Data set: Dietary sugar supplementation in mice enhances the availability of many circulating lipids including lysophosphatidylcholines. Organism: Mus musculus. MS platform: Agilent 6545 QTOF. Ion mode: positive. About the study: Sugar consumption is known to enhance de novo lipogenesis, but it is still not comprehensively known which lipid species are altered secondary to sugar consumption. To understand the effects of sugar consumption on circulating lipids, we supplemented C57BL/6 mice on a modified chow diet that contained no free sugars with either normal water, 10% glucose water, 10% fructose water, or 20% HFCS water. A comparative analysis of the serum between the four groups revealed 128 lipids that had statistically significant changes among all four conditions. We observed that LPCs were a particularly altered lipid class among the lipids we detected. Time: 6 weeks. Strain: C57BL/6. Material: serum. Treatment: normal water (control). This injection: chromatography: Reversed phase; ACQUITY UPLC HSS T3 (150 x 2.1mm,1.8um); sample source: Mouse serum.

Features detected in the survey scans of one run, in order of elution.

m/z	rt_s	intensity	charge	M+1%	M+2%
444.3	241	4.9e2	-	-	-
482.3	241	1.2e3	-	-	-
283.2	241	3.6e2	-	-	-
718.3	242	1.0e3	1	37	-
401.3	243	6.0e2	-	-	-
502.3	243	7.7e2	-	-	-
372.3	243	3.7e2	-	-	-
760.5	243	3.6e2	-	-	-
524.4	244	7.4e2	-	-	-
466.4	244	4.0e2	-	-	-
397.3	244	1.4e3	-	-	-
524.9	244	4.4e2	-	-	-
239.1	244	2.7e2	-	-	-
372.2	246	8.7e2	-	-	-
480.3	247	7.7e2	-	-	-
474.1	247	5.8e2	-	-	-
549.3	247	3.6e2	-	-	-
534.3	248	1.7e3	-	-	-
422.4	248	7.0e2	-	-	-
293.3	248	4.3e2	-	-	-
850.5	248	3.7e2	-	-	-
390.9	248	3.0e2	-	-	-
548.3	249	1.2e3	-	-	-
464.2	249	4.8e2	-	-	-
447.2	249	1.4e3	-	-	-
535.3	249	5.5e2	-	-	-
353.3	249	5.3e2	-	-	-
425.8	249	3.6e2	-	-	-
892.5	249	2.8e2	-	-	-
357.3	250	4.7e2	-	-	-
308.3	250	5.2e2	-	-	-
391.0	251	3.0e2	-	-	-
942.6	252	5.5e2	-	-	-
292.3	253	4.4e2	-	-	-
458.3	253	3.8e2	-	-	-
214.9	253	3.4e2	-	-	-
151.1	253	3.8e2	-	-	-
1474.7	253	3.4e2	-	-	-
898.6	254	7.1e2	1	41	-
479.3	254	5.4e2	-	-	-
588.8	254	3.3e2	-	-	-
1342.7	255	2.8e2	-	-	-
683.4	256	4.2e2	-	-	-
247.2	257	6.4e2	-	-	-
546.4	257	1.8e3	1	31	-
716.4	258	3.6e2	-	-	-
501.4	258	3.5e2	-	-	-
610.8	258	3.5e2	-	-	-
1496.6	258	3.7e2	-	-	-
848.5	259	3.4e2	-	-	-
892.5	259	3.1e2	-	-	-
990.7	259	3.2e2	-	-	-
854.6	260	7.9e2	1	52	-
704.9	260	4.1e2	-	-	-
661.9	260	3.8e2	-	-	-
661.4	260	3.2e2	-	-	-
639.4	261	5.1e2	-	-	-
412.9	261	3.7e2	-	-	-
810.6	261	1.2e3	1	58	-
1166.7	261	3.0e2	-	-	-
748.8	262	1.2e3	-	-	-
284.3	262	6.6e2	-	-	-
732.5	262	3.6e2	-	-	-
302.3	262	3.8e2	-	-	-
760.5	262	3.8e2	-	-	-
508.3	263	6.6e2	-	-	-
1320.7	263	4.7e2	-	-	-
390.9	263	3.7e2	-	-	-
456.2	263	3.7e2	-	-	-
515.4	264	9.1e2	-	-	-
327.1	264	4.6e2	-	-	-
543.4	264	3.8e2	-	-	-
814.8	264	2.8e2	-	-	-
529.4	264	1.0e3	1	31	-
767.5	264	6.1e2	-	-	-
431.2	264	4.1e2	-	-	-
639.9	265	4.2e2	-	-	-
617.9	266	3.5e2	-	-	-
530.4	267	3.6e2	-	-	-
766.5	267	1.3e3	-	-	-
688.5	267	6.4e2	-	-	-
326.4	268	6.0e2	-	-	-
416.4	268	2.8e2	-	-	-
373.4	268	3.9e2	-	-	-
459.5	270	7.2e2	-	-	-
617.4	270	5.4e2	-	-	-
354.3	270	8.8e2	-	-	-
394.3	270	7.4e2	-	-	-
473.5	270	4.3e2	-	-	-
330.3	271	1.4e3	-	-	-
644.5	271	1.0e3	-	-	-
372.3	271	1.8e3	-	-	-
595.4	271	5.8e2	-	-	-
722.5	272	1.6e3	1	40	-
498.3	272	1.5e3	-	-	-
595.9	272	6.0e2	-	-	-
645.5	272	4.9e2	-	-	-
265.3	273	5.1e2	-	-	-
286.3	274	3.5e2	-	-	-
370.1	274	5.2e2	-	-	-
573.4	275	5.5e2	-	-	-
369.1	276	1.1e3	-	-	-
370.2	276	7.4e2	-	-	-
533.3	277	1.1e3	-	-	-
508.3	277	5.4e2	-	-	-
573.9	278	5.2e2	-	-	-
551.8	278	3.7e2	-	-	-
562.3	278	1.2e3	1	44	-
601.5	278	6.2e2	-	-	-
902.8	278	4.5e2	-	-	-
456.2	278	3.4e2	-	-	-
655.3	279	8.8e2	1	47	-
548.4	279	4.7e2	-	-	-
672.4	279	3.5e2	-	-	-
228.2	279	3.3e2	-	-	-
592.4	279	6.7e2	-	-	-
383.1	279	5.5e2	-	-	-
534.3	279	4.7e2	-	-	-
278.2	280	3.4e2	-	-	-
293.1	280	3.9e2	-	-	-
551.3	281	5.0e2	-	-	-
635.5	281	8.5e2	-	-	-
578.3	282	1.8e3	1	25	-
600.5	282	1.6e3	-	-	-
570.4	282	4.0e2	-	-	-
748.8	283	1.1e3	-	-	-
400.3	283	4.8e2	-	-	-
1276.7	283	3.6e2	-	-	-
279.3	284	8.3e2	-	-	-
390.9	284	3.6e2	-	-	-
399.4	284	4.3e2	-	-	-
588.8	284	3.1e2	-	-	-
1496.6	285	3.0e2	-	-	-
283.3	285	8.3e2	-	-	-
529.4	286	3.9e2	-	-	-
990.7	286	3.1e2	-	-	-
501.4	286	3.0e2	-	-	-
672.4	286	2.7e2	-	-	-
1040.6	286	4.3e2	-	-	-
434.8	286	3.9e2	-	-	-
892.5	286	3.1e2	-	-	-
1078.8	287	2.9e2	-	-	-
997.6	287	3.5e2	-	-	-
748.8	288	1.0e3	-	-	-
313.3	288	4.5e2	-	-	-
454.3	288	9.2e2	-	-	-
283.3	289	7.6e2	-	-	-
543.3	289	2.9e2	-	-	-
996.6	291	5.7e2	-	-	-
513.4	292	7.3e2	-	-	-
412.9	292	4.0e2	-	-	-
716.4	292	3.7e2	-	-	-
814.8	292	3.6e2	-	-	-
547.4	294	7.0e2	-	-	-
892.2	295	2.8e2	-	-	-
953.6	295	3.9e2	-	-	-
518.3	296	1.8e3	1	31	-
694.3	296	9.9e2	1	34	-
478.3	296	4.7e2	-	-	-
952.6	297	6.1e2	-	-	-
565.4	297	2.9e2	-	-	-
1342.7	297	2.7e2	-	-	-
503.4	297	5.8e2	-	-	-
908.6	298	7.0e2	1	62	-
523.4	299	1.5e3	1	27	-
469.4	299	7.1e2	-	-	-
1166.7	299	3.3e2	-	-	-
502.4	300	1.4e3	-	-	-
214.9	301	3.6e2	-	-	-
283.3	302	1.0e3	-	-	-
425.4	302	5.3e2	-	-	-
865.5	302	3.7e2	-	-	-
321.2	302	6.5e2	-	-	-
580.4	303	7.2e2	-	-	-
284.3	303	5.3e2	-	-	-
239.1	303	4.0e2	-	-	-
748.8	305	1.0e3	-	-	-
716.4	305	3.9e2	-	-	-
434.8	305	2.7e2	-	-	-
424.4	306	1.8e3	-	-	-
458.3	306	9.7e2	-	-	-
864.5	306	6.5e2	-	-	-
286.3	306	4.9e2	-	-	-
429.3	306	3.5e2	-	-	-
638.8	306	4.0e2	-	-	-
214.9	307	4.2e2	-	-	-
390.9	307	3.5e2	-	-	-
572.4	308	3.3e2	-	-	-
546.4	308	3.2e2	-	-	-
462.8	309	3.4e2	-	-	-
414.3	309	4.7e2	-	-	-
746.6	309	3.4e2	-	-	-
528.4	309	3.4e2	-	-	-
672.4	310	3.0e2	-	-	-
821.5	310	2.9e2	-	-	-
426.4	310	9.2e2	1	41	-
688.5	310	4.8e2	-	-	-
590.4	310	3.1e2	-	-	-
380.3	311	8.6e2	-	-	-
313.3	311	5.6e2	-	-	-
476.3	311	4.9e2	-	-	-
363.3	312	4.1e2	-	-	-
820.5	312	5.3e2	-	-	-
660.5	312	3.0e2	-	-	-
482.3	313	5.2e2	-	-	-
502.4	313	3.6e2	-	-	-
902.8	313	3.4e2	-	-	-
703.5	313	3.2e2	-	-	-
312.3	313	9.5e2	-	-	-
563.6	313	5.5e2	-	-	-
704.9	313	4.4e2	-	-	-
644.5	314	5.6e2	-	-	-
702.5	315	7.5e2	-	-	-
263.2	315	4.0e2	-	-	-
283.3	315	1.3e3	-	-	-
434.9	315	2.7e2	-	-	-
776.5	316	4.3e2	-	-	-
595.4	316	3.7e2	-	-	-
748.8	316	1.1e3	-	-	-
659.5	316	4.7e2	-	-	-
594.4	317	4.5e2	-	-	-
528.4	317	3.3e2	-	-	-
253.3	317	3.0e2	-	-	-
299.3	318	4.1e2	-	-	-
588.8	318	3.7e2	-	-	-
792.8	320	6.1e2	-	-	-
412.9	320	4.4e2	-	-	-
658.5	321	1.2e3	-	-	-
572.4	321	3.6e2	-	-	-
732.4	321	3.4e2	-	-	-
600.5	321	8.0e2	1	34	-
544.3	322	6.1e2	-	-	-
814.8	322	4.0e2	-	-	-
525.4	322	3.4e2	-	-	-
412.4	323	4.9e2	-	-	-
848.5	323	5.1e2	-	-	-
293.3	325	1.4e3	1	20	-
214.9	326	3.8e2	-	-	-
1166.7	326	3.4e2	-	-	-
614.5	326	1.6e3	1	43	-
610.8	326	3.4e2	-	-	-
565.4	327	2.8e2	-	-	-
556.4	328	8.3e2	-	-	-
892.5	328	3.8e2	-	-	-
515.4	329	3.3e2	-	-	-
557.4	329	3.5e2	-	-	-
1342.7	330	2.8e2	-	-	-
279.3	331	5.5e2	-	-	-
390.9	331	3.7e2	-	-	-
616.5	331	3.1e2	-	-	-
672.4	332	3.5e2	-	-	-
571.5	333	6.9e2	-	-	-
1166.7	333	3.7e2	-	-	-
512.4	333	9.8e2	1	36	-
328.4	333	9.8e2	-	-	-
892.5	333	3.9e2	-	-	-
322.2	337	3.8e2	-	-	-
480.3	338	8.1e2	1	39	-
299.3	338	4.8e2	-	-	-
660.5	338	2.8e2	-	-	-
600.5	338	3.2e2	-	-	-
527.4	339	8.5e2	-	-	-
572.4	339	4.0e2	-	-	-
283.3	339	1.3e3	-	-	-
468.4	339	1.2e3	-	-	-
515.4	339	3.4e2	-	-	-
1496.6	339	2.9e2	-	-	-
968.8	340	7.4e2	-	-	-
521.3	340	4.8e2	-	-	-
484.4	341	4.0e2	-	-	-
543.3	341	2.9e2	-	-	-
469.4	341	2.9e2	-	-	-
556.4	342	6.6e2	-	-	-
616.5	342	2.9e2	-	-	-
480.3	342	3.4e2	-	-	-
283.3	343	1.2e3	-	-	-
588.8	343	4.2e2	-	-	-
462.8	343	3.3e2	-	-	-
465.4	343	3.1e2	-	-	-
672.4	343	3.0e2	-	-	-
748.8	344	8.3e2	-	-	-
510.4	344	4.8e2	-	-	-
424.4	345	7.1e2	-	-	-
610.8	345	3.2e2	-	-	-
1342.7	346	2.9e2	-	-	-
263.2	346	3.3e2	-	-	-
314.2	347	1.5e3	1	23	-
336.3	347	8.8e2	-	-	-
748.8	347	8.1e2	-	-	-
412.9	347	4.4e2	-	-	-
293.3	348	1.1e3	-	-	-
438.4	348	1.5e3	-	-	-
512.4	348	6.6e2	-	-	-
483.4	348	6.4e2	1	46	-
321.2	349	1.7e3	1	23	-
716.4	349	4.8e2	-	-	-
214.9	349	4.1e2	-	-	-
283.3	350	1.4e3	-	-	-
281.2	350	1.1e3	-	-	-
548.4	350	5.5e2	-	-	-
528.4	350	3.8e2	-	-	-
443.3	350	3.4e2	-	-	-
672.4	350	3.1e2	-	-	-
286.3	350	5.3e2	-	-	-
421.4	350	4.7e2	-	-	-
572.4	351	3.3e2	-	-	-
314.3	351	3.0e2	-	-	-
264.9	352	3.0e2	-	-	-
283.3	354	1.1e3	-	-	-
464.4	357	3.7e2	-	-	-
394.4	357	1.2e3	-	-	-
468.4	358	1.0e3	-	-	-
952.6	359	3.6e2	-	-	-
214.9	359	3.9e2	-	-	-
515.4	360	2.8e2	-	-	-
484.4	360	3.2e2	-	-	-
908.6	361	3.3e2	-	-	-
510.4	361	1.3e3	1	35	-
328.4	361	1.2e3	-	-	-
1144.7	361	5.7e2	-	-	-
616.5	361	3.2e2	-	-	-
438.4	362	1.5e3	1	33	-
338.4	362	4.1e2	-	-	-
1298.7	362	4.1e2	-	-	-
281.3	362	2.9e2	-	-	-
310.3	363	1.1e3	-	-	-
424.4	363	8.8e2	1	33	-
748.8	363	8.4e2	-	-	-
329.4	363	3.2e2	-	-	-
407.3	364	3.4e2	-	-	-
892.5	366	4.6e2	-	-	-
321.2	366	5.1e2	-	-	-
672.4	367	3.5e2	-	-	-
333.3	368	5.0e2	-	-	-
377.3	369	6.4e2	-	-	-
501.4	369	3.0e2	-	-	-
484.4	370	3.6e2	-	-	-
572.4	370	3.6e2	-	-	-
702.5	371	4.6e2	-	-	-
214.9	371	3.3e2	-	-	-
748.8	371	9.7e2	-	-	-
380.3	371	6.0e2	-	-	-
350.3	371	4.2e2	-	-	-
283.3	372	1.4e3	-	-	-
363.3	372	4.7e2	-	-	-
455.5	373	4.8e2	-	-	-
462.8	373	3.9e2	-	-	-
398.4	373	3.1e2	-	-	-
748.8	373	7.8e2	-	-	-
616.5	373	3.7e2	-	-	-
376.3	374	1.2e3	-	-	-
441.4	374	1.1e3	-	-	-
660.6	374	3.6e2	-	-	-
298.3	376	7.9e2	-	-	-
658.5	377	7.6e2	1	55	-
319.3	378	6.0e2	-	-	-
672.4	378	4.1e2	-	-	-
521.3	378	2.9e2	-	-	-
748.8	378	9.8e2	-	-	-
908.6	378	3.6e2	-	-	-
508.4	379	3.0e2	-	-	-
281.3	379	3.3e2	-	-	-
434.8	380	3.5e2	-	-	-
358.4	380	4.9e2	-	-	-
615.5	380	4.7e2	-	-	-
864.5	380	3.9e2	-	-	-
515.4	380	3.1e2	-	-	-
489.2	382	1.2e3	-	-	-
434.2	382	3.4e2	-	-	-
506.2	382	7.1e2	-	-	-
321.2	382	5.9e2	-	-	-
614.5	384	1.0e3	-	-	-
430.4	384	6.1e2	-	-	-
511.2	384	5.6e2	-	-	-
528.4	385	4.0e2	-	-	-
902.8	385	3.9e2	-	-	-
307.3	385	4.4e2	-	-	-
748.8	386	8.3e2	-	-	-
214.9	386	4.8e2	-	-	-
572.4	386	3.7e2	-	-	-
440.4	386	3.3e2	-	-	-
462.9	389	3.5e2	-	-	-
440.4	389	3.3e2	-	-	-
678.5	389	3.4e2	-	-	-
936.6	389	3.0e2	-	-	-
439.4	390	1.6e3	1	29	-
453.4	390	8.2e2	-	-	-
836.8	391	3.4e2	-	-	-
634.5	391	2.9e2	-	-	-
570.5	391	1.1e3	-	-	-
374.3	391	6.5e2	-	-	-
257.3	391	3.7e2	-	-	-
223.1	391	3.6e2	-	-	-
335.3	392	4.9e2	-	-	-
672.4	392	3.9e2	-	-	-
237.1	393	4.0e2	-	-	-
382.4	393	3.2e2	-	-	-
864.5	393	3.2e2	-	-	-
571.5	394	4.3e2	-	-	-
678.5	395	3.3e2	-	-	-
